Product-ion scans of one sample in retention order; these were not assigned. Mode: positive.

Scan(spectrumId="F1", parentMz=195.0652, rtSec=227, mz=[70.0251, 83.0231, 98.0255, 109.0070, 110.0385, 123.0117, 124.0813, 125.0403, 138.0372, 139.0410, 154.0450, 195.0650], y=[2, 7, 2, 5, 28, 16, 2, 3, 100, 5, 2, 26])

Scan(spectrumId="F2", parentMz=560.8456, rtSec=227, mz=[70.0255, 120.0497, 129.0725, 154.1320, 169.1085, 183.1257, 211.1597, 229.1354, 230.1377, 239.1569, 360.1808, 376.2224, 504.3004, 560.8469], y=[16, 9, 10, 33, 8, 8, 44, 100, 14, 27, 8, 11, 13, 15])

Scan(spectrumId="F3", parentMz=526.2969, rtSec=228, mz=[70.0257, 86.0608, 110.0386, 120.0498, 129.0732, 155.0552, 183.1270, 195.0665, 217.1128, 229.1358, 230.1386, 267.1181, 522.3000, 523.3055], y=[25, 6, 8, 9, 8, 8, 9, 11, 6, 100, 14, 24, 14, 7])

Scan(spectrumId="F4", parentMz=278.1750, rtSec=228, mz=[91.0186, 105.0367, 117.0382, 155.0587, 178.0536, 179.0614, 191.0628, 192.0680, 203.0640, 204.0712, 205.0795, 218.0888, 233.1133, 278.1743], y=[47, 50, 66, 34, 34, 35, 100, 30, 38, 34, 52, 67, 54, 24])

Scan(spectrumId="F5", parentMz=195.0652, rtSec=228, mz=[69.0046, 70.0256, 83.0231, 109.0071, 110.0387, 123.0121, 125.0394, 138.0374, 139.0404, 195.0654], y=[2, 2, 8, 3, 27, 14, 2, 100, 5, 33])

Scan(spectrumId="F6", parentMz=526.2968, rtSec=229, mz=[70.0257, 86.0604, 110.0384, 116.0382, 120.0493, 129.0725, 155.0549, 183.1255, 195.0653, 197.1058, 229.1353, 230.1381, 267.1170, 522.3014], y=[22, 17, 18, 16, 16, 19, 13, 10, 19, 11, 100, 12, 15, 10])

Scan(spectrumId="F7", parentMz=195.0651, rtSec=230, mz=[83.0232, 109.0065, 110.0386, 111.0215, 123.0119, 125.0403, 138.0373, 139.0395, 154.0463, 195.0654], y=[6, 3, 25, 2, 16, 2, 100, 6, 2, 29])

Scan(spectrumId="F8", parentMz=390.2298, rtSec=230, mz=[86.0600, 105.0361, 110.0383, 120.0494, 130.0358, 132.0511, 133.0542, 174.1034, 188.1205, 189.1228, 231.1306, 245.1472, 277.1396, 278.1422], y=[4, 9, 7, 30, 8, 63, 6, 8, 100, 16, 20, 13, 34, 8])

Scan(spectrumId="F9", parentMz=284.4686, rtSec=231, mz=[70.0251, 110.0386, 111.0418, 112.0540, 156.0496, 162.0763, 169.0739, 207.1021, 211.0977, 217.0899, 228.1248, 231.1048, 235.0999, 253.1112], y=[15, 100, 8, 8, 54, 8, 9, 9, 41, 9, 12, 10, 31, 8])

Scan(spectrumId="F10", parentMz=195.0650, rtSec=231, mz=[83.0236, 98.0259, 109.0070, 110.0384, 123.0119, 138.0375, 139.0400, 195.0648], y=[6, 2, 5, 29, 13, 100, 5, 25])

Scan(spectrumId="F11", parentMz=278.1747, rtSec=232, mz=[91.0185, 105.0359, 117.0382, 129.0400, 155.0588, 178.0525, 179.0596, 191.0622, 203.0634, 204.0717, 205.0545, 205.0790, 218.0884, 233.1133], y=[55, 71, 74, 31, 33, 38, 40, 100, 44, 46, 77, 58, 68, 66])

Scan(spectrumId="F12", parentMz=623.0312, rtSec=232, mz=[289.9299, 331.9412, 351.9492, 393.9621, 413.9714, 415.9655, 455.9817, 457.9763, 475.9892, 477.9850, 540.0035, 541.0057, 558.0143, 623.0315], y=[6, 12, 9, 23, 15, 14, 20, 7, 21, 35, 100, 10, 31, 91])

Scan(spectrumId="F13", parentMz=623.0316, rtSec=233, mz=[229.1357, 331.9416, 351.9508, 393.9626, 413.9696, 415.9650, 455.9816, 457.9789, 475.9881, 477.9843, 540.0038, 541.0048, 558.0135, 623.0312], y=[8, 13, 9, 24, 14, 12, 20, 7, 22, 37, 100, 9, 31, 95])

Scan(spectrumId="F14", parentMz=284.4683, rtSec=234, mz=[70.0252, 110.0385, 111.0403, 120.0493, 156.0501, 167.0357, 169.0735, 185.0473, 207.1014, 211.0986, 228.1264, 235.0994, 238.0785, 253.1122], y=[14, 100, 11, 23, 39, 12, 9, 26, 13, 41, 14, 35, 9, 10])

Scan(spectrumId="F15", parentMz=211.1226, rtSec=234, mz=[70.0259, 83.0233, 86.0585, 93.0087, 98.0260, 110.0386, 114.0588, 124.0326, 138.0979, 139.0583, 154.0467, 156.0504, 162.0751, 211.1238], y=[29, 23, 8, 17, 12, 100, 10, 26, 19, 46, 25, 16, 10, 25])

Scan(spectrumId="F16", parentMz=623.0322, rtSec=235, mz=[269.9210, 289.9300, 331.9422, 351.9492, 393.9625, 413.9691, 415.9659, 455.9819, 475.9889, 477.9850, 540.0042, 541.0060, 558.0157, 623.0320], y=[7, 8, 15, 11, 26, 17, 15, 20, 25, 40, 100, 10, 32, 87])

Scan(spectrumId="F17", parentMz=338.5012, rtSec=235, mz=[70.0256, 84.0435, 110.0388, 116.0386, 120.0495, 129.0724, 130.0562, 147.0851, 156.0503, 182.0923, 217.1120, 244.1481, 248.1329, 266.1426], y=[26, 16, 100, 8, 23, 34, 15, 20, 12, 8, 17, 43, 10, 10])

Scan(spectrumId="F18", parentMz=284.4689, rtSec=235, mz=[70.0258, 110.0387, 115.0553, 120.0493, 156.0507, 162.0778, 185.0470, 207.1020, 211.0984, 228.1248, 235.1005, 238.0796, 241.0785, 253.1118], y=[19, 100, 9, 25, 44, 9, 10, 10, 50, 12, 38, 9, 12, 9])

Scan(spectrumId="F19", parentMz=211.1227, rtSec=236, mz=[70.0256, 83.0228, 93.0089, 95.0263, 110.0385, 111.0222, 114.0581, 124.0317, 138.1000, 139.0586, 154.0449, 156.0502, 162.0761, 211.1225], y=[33, 19, 14, 12, 100, 16, 8, 14, 14, 19, 16, 12, 11, 14])

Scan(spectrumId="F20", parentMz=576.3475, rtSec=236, mz=[70.0257, 110.0383, 116.0398, 120.0499, 183.1252, 188.1201, 207.1281, 211.1225, 223.1348, 229.1352, 235.1256, 245.1458, 251.1332, 326.1934], y=[43, 67, 28, 26, 94, 40, 40, 79, 89, 100, 37, 35, 79, 33])

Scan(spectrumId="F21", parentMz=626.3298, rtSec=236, mz=[70.0254, 116.0388, 183.1257, 188.0225, 206.0350, 211.1233, 229.1351, 273.1189, 274.1216, 301.1156, 302.1183, 326.1949, 398.1738, 623.0316], y=[10, 15, 76, 18, 26, 50, 10, 100, 16, 57, 10, 13, 18, 26])

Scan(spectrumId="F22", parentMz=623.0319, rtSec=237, mz=[116.0389, 183.1256, 188.0224, 206.0350, 211.1234, 273.1190, 274.1217, 301.1157, 326.1949, 398.1741, 477.9836, 540.0031, 558.0146, 623.0314], y=[16, 77, 14, 23, 54, 100, 11, 59, 13, 17, 17, 42, 14, 40])

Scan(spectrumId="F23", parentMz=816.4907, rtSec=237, mz=[86.0598, 136.0466, 137.0497, 235.0895, 245.1679, 338.1962, 339.1996, 348.1810, 473.2707, 501.2666, 502.2700, 572.3062, 573.3085, 685.3933], y=[14, 100, 8, 11, 9, 46, 10, 9, 29, 83, 22, 69, 20, 8])

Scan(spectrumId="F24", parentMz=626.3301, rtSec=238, mz=[70.0256, 116.0388, 183.1258, 188.0227, 206.0350, 211.1232, 229.1355, 273.1191, 274.1219, 301.1159, 302.1189, 326.1947, 398.1739, 623.0312], y=[10, 15, 73, 18, 27, 47, 10, 100, 15, 55, 10, 12, 15, 17])

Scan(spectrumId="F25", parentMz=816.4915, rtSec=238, mz=[86.0599, 136.0467, 185.1049, 235.0887, 245.1685, 338.1962, 339.1997, 348.1806, 473.2703, 501.2665, 502.2707, 572.3064, 573.3084, 685.3931], y=[14, 100, 8, 10, 11, 46, 8, 9, 29, 77, 21, 58, 19, 7])

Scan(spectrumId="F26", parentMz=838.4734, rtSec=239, mz=[86.0601, 120.0484, 136.0471, 211.1231, 229.1361, 245.0985, 338.1957, 428.2125, 501.2695, 612.2986, 679.3825, 725.3876, 726.3917, 838.4733], y=[3, 3, 3, 2, 8, 3, 3, 2, 2, 4, 3, 15, 6, 100])

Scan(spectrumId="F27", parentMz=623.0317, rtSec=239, mz=[116.0389, 183.1259, 188.0227, 206.0347, 211.1230, 273.1191, 301.1162, 393.9616, 398.1736, 475.9884, 477.9850, 540.0034, 558.0146, 623.0311], y=[16, 75, 17, 25, 52, 100, 58, 16, 17, 15, 30, 74, 24, 65])

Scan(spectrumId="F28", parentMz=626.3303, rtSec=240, mz=[116.0387, 183.1256, 184.1286, 188.0225, 206.0341, 211.1234, 229.1356, 273.1190, 274.1217, 301.1155, 326.1943, 398.1740, 623.0314, 624.0327], y=[16, 74, 10, 19, 26, 43, 12, 100, 17, 53, 11, 11, 61, 12])

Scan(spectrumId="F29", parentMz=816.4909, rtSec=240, mz=[86.0601, 136.0466, 157.1066, 185.1046, 235.0894, 245.1685, 310.1992, 338.1962, 348.1826, 473.2704, 501.2670, 502.2706, 572.3055, 573.3093], y=[14, 100, 8, 9, 11, 10, 8, 46, 9, 27, 66, 20, 51, 17])

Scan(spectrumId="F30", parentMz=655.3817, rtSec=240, mz=[70.0258, 110.0386, 183.1260, 184.1289, 211.1225, 217.1147, 228.1516, 229.1516, 244.1115, 245.1111, 281.1342, 282.1370, 400.2143, 428.2101], y=[26, 8, 78, 7, 38, 7, 81, 11, 23, 10, 100, 18, 7, 30])

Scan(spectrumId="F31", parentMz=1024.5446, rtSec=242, mz=[245.0959, 295.1512, 314.1739, 355.1511, 373.1626, 392.2095, 455.2598, 511.2885, 539.2834, 540.2855, 583.3228, 652.3707, 653.3751, 780.4337], y=[43, 79, 20, 19, 19, 75, 19, 42, 100, 32, 56, 70, 25, 19])

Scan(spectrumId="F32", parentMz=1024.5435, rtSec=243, mz=[245.0961, 295.1512, 314.1717, 355.1518, 392.2096, 455.2595, 511.2882, 539.2839, 540.2847, 583.3224, 584.3237, 652.3712, 653.3754, 827.4330], y=[48, 76, 19, 17, 79, 16, 39, 100, 31, 58, 21, 66, 25, 19])

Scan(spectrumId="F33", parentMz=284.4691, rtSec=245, mz=[70.0256, 86.0593, 110.0386, 156.0494, 168.0952, 169.0755, 178.1087, 207.1030, 211.0986, 212.1018, 228.1269, 231.1030, 235.0990, 253.1116], y=[14, 8, 100, 43, 10, 7, 8, 8, 46, 8, 11, 8, 24, 8])

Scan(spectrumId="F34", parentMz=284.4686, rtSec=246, mz=[70.0255, 86.0596, 93.0093, 110.0386, 111.0410, 112.0540, 156.0503, 162.0781, 185.0806, 207.1027, 211.0978, 217.0920, 228.1266, 235.1002], y=[13, 8, 8, 100, 7, 8, 38, 8, 9, 8, 32, 6, 8, 23])

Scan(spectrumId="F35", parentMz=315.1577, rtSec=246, mz=[70.0260, 84.0439, 105.0364, 110.0388, 120.0494, 137.0423, 138.0498, 152.0664, 154.1328, 167.0922, 168.0958, 200.1420, 271.1629, 315.1590], y=[6, 7, 8, 19, 6, 6, 37, 6, 19, 100, 12, 18, 10, 9])

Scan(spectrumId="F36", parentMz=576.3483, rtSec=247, mz=[70.0255, 110.0389, 116.0390, 120.0494, 129.0726, 178.1103, 183.1254, 211.1232, 223.1356, 224.1394, 229.1354, 251.1331, 326.1944, 576.3433], y=[19, 44, 21, 21, 16, 21, 82, 67, 100, 17, 23, 82, 38, 13])

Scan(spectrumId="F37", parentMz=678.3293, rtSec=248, mz=[70.0259, 116.0387, 183.1258, 211.1234, 229.1355, 240.0220, 258.0340, 325.1170, 326.1201, 326.1953, 353.1137, 354.1178, 450.1707, 565.2618], y=[9, 18, 64, 45, 23, 8, 38, 100, 19, 14, 51, 11, 11, 21])

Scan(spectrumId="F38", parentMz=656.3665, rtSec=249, mz=[70.0256, 110.0389, 120.0500, 129.0723, 156.0753, 183.1257, 217.1126, 229.1357, 230.1381, 244.1117, 245.1114, 281.1345, 282.1371, 428.2075], y=[19, 5, 5, 3, 5, 7, 3, 100, 15, 7, 4, 39, 6, 4])

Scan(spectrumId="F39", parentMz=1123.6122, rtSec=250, mz=[295.1512, 314.1721, 344.1710, 392.2091, 455.2573, 472.2356, 511.2887, 539.2841, 540.2869, 583.3220, 584.3259, 652.3718, 653.3727, 780.4304], y=[57, 18, 64, 64, 17, 25, 38, 100, 35, 52, 19, 61, 27, 25])

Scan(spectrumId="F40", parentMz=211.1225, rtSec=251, mz=[70.0255, 81.0068, 83.0235, 93.0094, 95.0256, 98.0270, 110.0389, 121.0449, 122.0525, 138.0985, 154.0465, 156.0523, 162.0771, 211.1240], y=[35, 12, 18, 21, 13, 15, 100, 13, 36, 15, 31, 11, 18, 21])

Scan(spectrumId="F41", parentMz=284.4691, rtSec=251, mz=[70.0262, 86.0591, 110.0384, 112.0539, 116.0389, 152.0421, 156.0508, 169.0756, 185.0799, 207.1006, 211.0975, 228.1264, 235.1002, 282.1742], y=[13, 8, 100, 7, 8, 10, 31, 11, 11, 14, 40, 12, 31, 16])

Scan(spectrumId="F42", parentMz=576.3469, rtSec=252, mz=[70.0254, 110.0387, 116.0387, 120.0500, 129.0711, 136.0474, 178.1096, 183.1255, 184.1284, 211.1232, 223.1354, 229.1346, 251.1319, 326.1951], y=[20, 63, 26, 14, 15, 12, 18, 79, 12, 68, 100, 20, 76, 28])

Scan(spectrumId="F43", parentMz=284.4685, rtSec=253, mz=[70.0255, 93.0096, 110.0386, 111.0425, 112.0543, 156.0505, 162.0758, 169.0770, 185.0794, 207.1001, 211.0974, 228.1260, 231.1064, 235.1002], y=[18, 7, 100, 10, 11, 37, 9, 7, 8, 8, 38, 8, 9, 24])

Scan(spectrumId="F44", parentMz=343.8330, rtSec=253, mz=[70.0256, 84.0444, 86.0609, 110.0381, 120.0483, 129.0714, 147.0846, 155.0550, 169.0827, 214.1083, 223.1353, 229.1340, 244.1488, 251.1333], y=[34, 28, 19, 100, 21, 39, 11, 17, 21, 31, 12, 12, 24, 15])

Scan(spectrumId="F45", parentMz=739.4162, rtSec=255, mz=[70.0259, 86.0606, 183.1258, 211.1243, 229.1351, 230.1398, 273.1185, 274.1229, 301.1151, 302.1211, 398.1752, 399.1768, 439.2819, 736.4714], y=[6, 3, 16, 10, 100, 10, 29, 3, 35, 4, 15, 4, 6, 4])

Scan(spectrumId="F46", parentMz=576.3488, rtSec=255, mz=[70.0255, 110.0383, 116.0391, 129.0732, 178.1098, 183.1254, 195.0644, 211.1229, 212.1240, 223.1353, 224.1383, 229.1355, 251.1320, 326.1964], y=[18, 66, 27, 14, 25, 80, 14, 77, 15, 100, 15, 26, 76, 27])

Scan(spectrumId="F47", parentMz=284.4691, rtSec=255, mz=[70.0258, 93.0093, 110.0390, 111.0405, 112.0529, 115.0552, 156.0497, 169.0753, 185.0792, 211.0972, 217.0869, 228.1243, 235.0996, 253.1129], y=[14, 8, 100, 9, 9, 7, 34, 10, 11, 32, 9, 9, 30, 8])

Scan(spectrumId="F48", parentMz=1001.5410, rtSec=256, mz=[136.0471, 155.0539, 217.1139, 229.1355, 230.1391, 245.1097, 286.1613, 375.1832, 383.2196, 384.2229, 399.1939, 472.2402, 627.3500, 628.3516], y=[5, 4, 8, 35, 5, 6, 11, 4, 100, 20, 6, 12, 22, 7])

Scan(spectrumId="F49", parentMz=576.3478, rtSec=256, mz=[70.0257, 110.0383, 116.0385, 120.0493, 129.0721, 178.1085, 183.1259, 211.1232, 223.1355, 224.1391, 229.1349, 251.1326, 326.1933, 576.3465], y=[17, 50, 20, 21, 18, 21, 54, 70, 100, 16, 18, 68, 30, 16])

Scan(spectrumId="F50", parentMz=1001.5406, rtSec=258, mz=[136.0469, 155.0538, 217.1147, 229.1357, 230.1376, 245.1108, 286.1608, 341.1724, 383.2210, 384.2227, 399.1947, 472.2349, 627.3473, 628.3511], y=[7, 5, 10, 43, 5, 7, 11, 7, 100, 25, 9, 14, 26, 8])

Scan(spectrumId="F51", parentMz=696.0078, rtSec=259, mz=[70.0259, 120.0499, 195.0910, 212.1196, 226.0989, 229.1348, 278.1353, 323.1582, 331.1496, 388.1589, 395.2195, 428.2081, 429.2061, 693.3977], y=[15, 25, 15, 20, 17, 28, 25, 20, 35, 14, 18, 100, 16, 14])

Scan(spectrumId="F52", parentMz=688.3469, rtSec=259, mz=[70.0255, 116.0385, 120.0493, 183.1258, 211.1233, 229.1356, 268.0558, 277.1394, 326.1959, 335.1385, 336.1419, 363.1353, 364.1386, 428.2041], y=[13, 13, 10, 62, 57, 14, 39, 16, 17, 100, 21, 57, 14, 11])

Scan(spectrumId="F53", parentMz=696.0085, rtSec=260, mz=[70.0266, 116.0390, 120.0496, 195.0897, 211.1246, 217.0627, 226.0982, 229.1355, 296.1458, 323.1601, 331.1482, 395.2199, 428.2062, 429.2078], y=[18, 17, 37, 17, 16, 18, 21, 28, 19, 27, 49, 28, 100, 38])

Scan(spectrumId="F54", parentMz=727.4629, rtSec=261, mz=[72.0413, 157.1072, 183.1260, 185.1057, 295.1512, 313.1633, 374.1519, 384.2389, 394.2252, 395.2273, 412.2365, 413.2398, 483.2761, 484.2795], y=[16, 14, 12, 12, 35, 56, 30, 13, 76, 16, 100, 25, 64, 22])

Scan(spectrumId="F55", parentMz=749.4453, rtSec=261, mz=[229.1351, 437.2663, 477.2675, 523.2709, 524.2753, 590.3510, 591.3564, 592.3294, 618.3469, 636.3586, 637.3626, 638.3658, 705.4199, 749.4441], y=[2, 1, 1, 4, 1, 3, 1, 2, 2, 20, 8, 1, 3, 100])

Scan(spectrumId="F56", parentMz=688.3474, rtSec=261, mz=[70.0253, 116.0385, 120.0497, 183.1255, 211.1230, 212.1215, 229.1348, 268.0564, 326.1945, 335.1381, 336.1415, 363.1345, 364.1359, 428.2056], y=[8, 13, 10, 72, 50, 11, 17, 29, 17, 100, 20, 52, 12, 16])

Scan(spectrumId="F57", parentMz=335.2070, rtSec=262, mz=[70.0263, 84.0432, 110.0383, 119.0176, 120.0491, 123.0146, 129.0733, 130.0567, 136.0466, 147.0158, 147.0847, 165.0282, 244.1450, 335.2058], y=[16, 26, 100, 11, 18, 10, 20, 10, 44, 10, 12, 17, 17, 15])

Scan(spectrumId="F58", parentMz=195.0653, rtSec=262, mz=[83.0230, 109.0068, 110.0385, 123.0118, 138.0374, 139.0405, 154.0461, 195.0649], y=[8, 4, 25, 16, 100, 5, 2, 26])

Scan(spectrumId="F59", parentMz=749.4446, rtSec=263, mz=[110.0375, 229.1349, 244.1093, 376.2500, 377.2553, 394.2612, 398.2321, 399.2397, 523.2714, 590.3507, 636.3586, 637.3624, 705.4217, 749.4443], y=[2, 7, 2, 42, 11, 4, 25, 5, 4, 5, 26, 7, 3, 100])

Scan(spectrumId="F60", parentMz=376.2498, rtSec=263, mz=[125.0400, 126.0251, 208.1239, 209.1078, 210.1086, 218.1085, 275.1604, 276.1634, 292.1876, 293.1737, 294.1749, 302.1728, 303.1767, 376.2503], y=[4, 4, 7, 25, 4, 11, 16, 4, 34, 20, 4, 40, 8, 100])

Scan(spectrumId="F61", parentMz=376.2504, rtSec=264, mz=[125.0406, 126.0248, 208.1235, 209.1075, 210.1101, 218.1087, 219.0928, 275.1602, 292.1877, 293.1736, 294.1758, 302.1725, 303.1752, 376.2501], y=[5, 5, 8, 27, 4, 13, 4, 18, 38, 19, 4, 42, 9, 100])

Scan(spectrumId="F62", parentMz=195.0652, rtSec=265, mz=[83.0236, 109.0069, 110.0386, 123.0116, 138.0376, 139.0399, 195.0652], y=[7, 4, 23, 15, 100, 5, 27])

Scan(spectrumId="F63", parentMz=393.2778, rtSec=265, mz=[110.0392, 120.0492, 135.0877, 159.0904, 209.1070, 275.1616, 292.1867, 293.1724, 302.1730, 355.2518, 373.2635, 374.2678, 376.2496, 377.2536], y=[8, 8, 4, 4, 9, 4, 10, 8, 16, 5, 12, 5, 100, 27])

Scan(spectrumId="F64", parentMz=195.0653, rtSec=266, mz=[83.0229, 98.0261, 109.0072, 110.0385, 123.0121, 138.0373, 139.0399, 195.0656], y=[6, 2, 4, 24, 13, 100, 4, 24])

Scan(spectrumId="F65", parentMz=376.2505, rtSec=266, mz=[110.0381, 125.0406, 208.1237, 209.1073, 210.1087, 218.1078, 219.0969, 275.1600, 292.1877, 293.1729, 302.1724, 303.1748, 358.2414, 376.2500], y=[4, 5, 7, 30, 4, 12, 4, 17, 37, 19, 42, 9, 4, 100])

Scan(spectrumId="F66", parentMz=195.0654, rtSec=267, mz=[69.0055, 70.0253, 83.0232, 109.0067, 110.0385, 123.0117, 138.0373, 139.0402, 154.0452, 195.0652], y=[2, 2, 7, 5, 25, 16, 100, 4, 2, 27])

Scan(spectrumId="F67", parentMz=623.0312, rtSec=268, mz=[289.9301, 331.9421, 351.9508, 393.9623, 413.9683, 415.9653, 455.9824, 457.9778, 475.9886, 477.9846, 540.0035, 541.0048, 558.0143, 623.0313], y=[8, 11, 9, 24, 14, 13, 20, 8, 23, 35, 100, 10, 30, 90])

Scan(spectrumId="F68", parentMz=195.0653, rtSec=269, mz=[69.0049, 70.0265, 83.0235, 109.0069, 110.0385, 123.0122, 138.0372, 139.0409, 154.0467, 195.0652], y=[2, 3, 9, 6, 29, 16, 100, 4, 2, 26])

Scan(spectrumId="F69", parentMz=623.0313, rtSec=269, mz=[289.9299, 331.9422, 351.9492, 393.9619, 413.9680, 415.9648, 455.9826, 457.9767, 475.9883, 477.9847, 540.0031, 541.0067, 558.0134, 623.0317], y=[8, 13, 7, 25, 12, 14, 18, 7, 21, 36, 100, 10, 30, 86])

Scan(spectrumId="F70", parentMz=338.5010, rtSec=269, mz=[70.0263, 84.0427, 110.0387, 120.0499, 129.0728, 130.0557, 147.0842, 217.1139, 226.1063, 226.1355, 231.1066, 244.1472, 249.1160, 266.1477], y=[21, 17, 100, 30, 31, 16, 17, 11, 9, 7, 8, 39, 8, 9])

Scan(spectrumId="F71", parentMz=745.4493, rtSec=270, mz=[70.0259, 86.0587, 110.0387, 183.1251, 211.1232, 229.1349, 244.1138, 428.2076, 437.1890, 438.1930, 545.3669, 636.3676, 688.4239, 745.4497], y=[6, 5, 3, 3, 2, 2, 3, 3, 15, 3, 4, 3, 4, 100])

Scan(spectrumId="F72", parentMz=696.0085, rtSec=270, mz=[120.0494, 226.1001, 244.1115, 278.1378, 296.1479, 323.1588, 331.1482, 377.2112, 388.1593, 395.2218, 428.2077, 429.2093, 437.1871, 542.2601], y=[34, 25, 16, 18, 17, 28, 31, 18, 16, 15, 100, 24, 29, 20])

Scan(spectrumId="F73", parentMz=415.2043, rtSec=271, mz=[91.0184, 107.0525, 110.0386, 119.0542, 120.0577, 135.0516, 136.0515, 154.1333, 210.2009, 241.0928, 259.1045, 299.2177, 353.1891, 371.2014], y=[7, 16, 5, 100, 13, 13, 4, 11, 12, 4, 9, 5, 5, 8])

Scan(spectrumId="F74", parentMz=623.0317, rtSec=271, mz=[289.9301, 331.9418, 351.9492, 393.9620, 413.9691, 415.9656, 455.9818, 457.9742, 475.9885, 477.9842, 540.0037, 541.0058, 558.0142, 623.0320], y=[7, 16, 9, 29, 14, 15, 20, 6, 24, 39, 100, 11, 36, 93])

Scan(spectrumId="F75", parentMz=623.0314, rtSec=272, mz=[289.9286, 331.9417, 351.9495, 393.9615, 413.9691, 415.9647, 455.9814, 457.9781, 475.9890, 477.9846, 540.0040, 541.0052, 558.0141, 623.0317], y=[8, 14, 10, 23, 14, 14, 21, 7, 23, 38, 100, 10, 39, 97])

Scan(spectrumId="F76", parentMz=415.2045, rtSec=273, mz=[91.0184, 107.0526, 110.0386, 119.0545, 120.0564, 129.0722, 135.0509, 154.1327, 210.2007, 241.0925, 259.1064, 299.2173, 353.1886, 371.2005], y=[9, 13, 8, 100, 15, 6, 14, 10, 11, 4, 11, 5, 7, 11])

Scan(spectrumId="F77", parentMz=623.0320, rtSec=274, mz=[289.9280, 331.9418, 351.9479, 393.9626, 413.9694, 415.9655, 455.9810, 457.9778, 475.9891, 477.9840, 540.0037, 541.0058, 558.0143, 623.0306], y=[6, 14, 7, 22, 15, 16, 20, 6, 23, 39, 100, 10, 33, 86])

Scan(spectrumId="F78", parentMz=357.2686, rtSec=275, mz=[93.0350, 95.0507, 105.0359, 107.0521, 109.0688, 121.0697, 133.0716, 135.0872, 147.0891, 149.1049, 159.0905, 161.1056, 215.1587, 357.2684], y=[43, 57, 46, 57, 58, 63, 67, 90, 100, 49, 58, 95, 53, 59])

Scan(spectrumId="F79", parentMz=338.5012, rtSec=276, mz=[70.0257, 84.0058, 84.0435, 110.0384, 120.0510, 129.0736, 130.0567, 147.0847, 195.0526, 217.1135, 226.1390, 231.1044, 244.1472, 292.9716], y=[23, 7, 23, 100, 19, 17, 8, 30, 7, 13, 7, 8, 38, 13])

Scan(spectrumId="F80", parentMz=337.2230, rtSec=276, mz=[70.0260, 83.0220, 84.0440, 98.9418, 110.0382, 120.0498, 129.0717, 130.0576, 147.0853, 152.1166, 231.1045, 244.1461, 249.1164, 266.1463], y=[27, 9, 25, 11, 100, 16, 25, 14, 12, 9, 13, 13, 9, 8])

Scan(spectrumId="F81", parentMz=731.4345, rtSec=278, mz=[86.0595, 120.0492, 226.0991, 229.1359, 337.2247, 428.2076, 437.2688, 505.2592, 506.2606, 520.3092, 572.3338, 618.3471, 619.3492, 731.4337], y=[2, 2, 3, 2, 2, 2, 3, 8, 2, 2, 3, 30, 8, 100])

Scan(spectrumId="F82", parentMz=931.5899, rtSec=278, mz=[86.0587, 155.0540, 223.0908, 302.1367, 325.1989, 326.2011, 377.1708, 378.1759, 438.2895, 439.2904, 818.5060, 819.5078, 887.5657, 931.5900], y=[2, 2, 2, 2, 6, 2, 11, 4, 6, 3, 5, 3, 2, 100])

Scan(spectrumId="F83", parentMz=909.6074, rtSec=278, mz=[182.0932, 295.1875, 296.1898, 366.2654, 394.2613, 395.2644, 477.3026, 478.3056, 495.3117, 576.3750, 577.3759, 594.3849, 665.4230, 666.4246], y=[56, 82, 18, 12, 56, 14, 100, 25, 42, 84, 24, 29, 57, 24])

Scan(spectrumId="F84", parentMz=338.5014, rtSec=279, mz=[70.0257, 84.0431, 110.0386, 120.0496, 129.0722, 130.0562, 136.0467, 147.0854, 156.0507, 217.1134, 244.1478, 266.1458, 292.9713, 311.2190], y=[23, 17, 100, 15, 27, 21, 9, 29, 8, 19, 45, 13, 14, 8])

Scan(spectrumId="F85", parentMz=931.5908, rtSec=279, mz=[86.0603, 155.0542, 223.0889, 297.2042, 302.1373, 325.2004, 326.2014, 377.1729, 378.1741, 438.2884, 439.2926, 551.3746, 818.5069, 931.5895], y=[3, 3, 3, 2, 3, 12, 4, 18, 6, 11, 5, 2, 5, 100])

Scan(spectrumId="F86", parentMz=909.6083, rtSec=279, mz=[182.0940, 272.1463, 295.1884, 296.1897, 394.2628, 395.2632, 477.3019, 478.3076, 495.3142, 576.3732, 577.3748, 594.3826, 665.4225, 666.4272], y=[62, 15, 92, 18, 74, 23, 100, 27, 53, 96, 34, 36, 82, 29])

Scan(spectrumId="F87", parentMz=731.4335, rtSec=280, mz=[120.0498, 226.0997, 235.1010, 278.1341, 296.1511, 363.1666, 428.2049, 505.2545, 527.2784, 572.3431, 618.3494, 619.3524, 620.3531, 731.4341], y=[4, 4, 3, 3, 3, 3, 4, 6, 4, 6, 26, 9, 3, 100])

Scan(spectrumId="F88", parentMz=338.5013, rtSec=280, mz=[70.0257, 84.0446, 110.0390, 120.0499, 129.0718, 130.0572, 139.0945, 147.0856, 217.1122, 226.1347, 244.1476, 245.1479, 266.1453, 292.9699], y=[26, 24, 100, 29, 39, 16, 13, 35, 17, 11, 49, 11, 15, 14])

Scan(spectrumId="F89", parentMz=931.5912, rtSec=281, mz=[86.0599, 155.0552, 302.1367, 325.2004, 326.2045, 377.1718, 378.1750, 438.2906, 439.2924, 818.5027, 819.5056, 927.5524, 928.5612, 931.5903], y=[5, 4, 2, 11, 6, 17, 7, 10, 7, 5, 3, 2, 4, 100])

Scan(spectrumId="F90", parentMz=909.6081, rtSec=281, mz=[182.0938, 295.1888, 296.1914, 366.2673, 394.2616, 395.2621, 477.3026, 478.3071, 495.3145, 576.3727, 577.3741, 594.3839, 665.4248, 666.4266], y=[61, 82, 15, 15, 56, 13, 89, 28, 43, 100, 34, 26, 43, 19])

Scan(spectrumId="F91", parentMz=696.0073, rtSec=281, mz=[120.0498, 212.1189, 226.0994, 278.1375, 323.1600, 331.1490, 388.1595, 395.2173, 428.2068, 429.2085, 493.2308, 493.7325, 573.3065, 690.3448], y=[30, 16, 30, 15, 18, 34, 16, 17, 100, 18, 14, 14, 14, 16])

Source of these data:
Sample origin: Paenibacillus
MS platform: impact HD
Study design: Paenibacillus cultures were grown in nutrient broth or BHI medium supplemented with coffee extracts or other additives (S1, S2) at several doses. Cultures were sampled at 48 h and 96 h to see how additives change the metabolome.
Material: bacterial culture extract
Medium: BHI
Time: 48 h
Treatment: coffee extract
Study: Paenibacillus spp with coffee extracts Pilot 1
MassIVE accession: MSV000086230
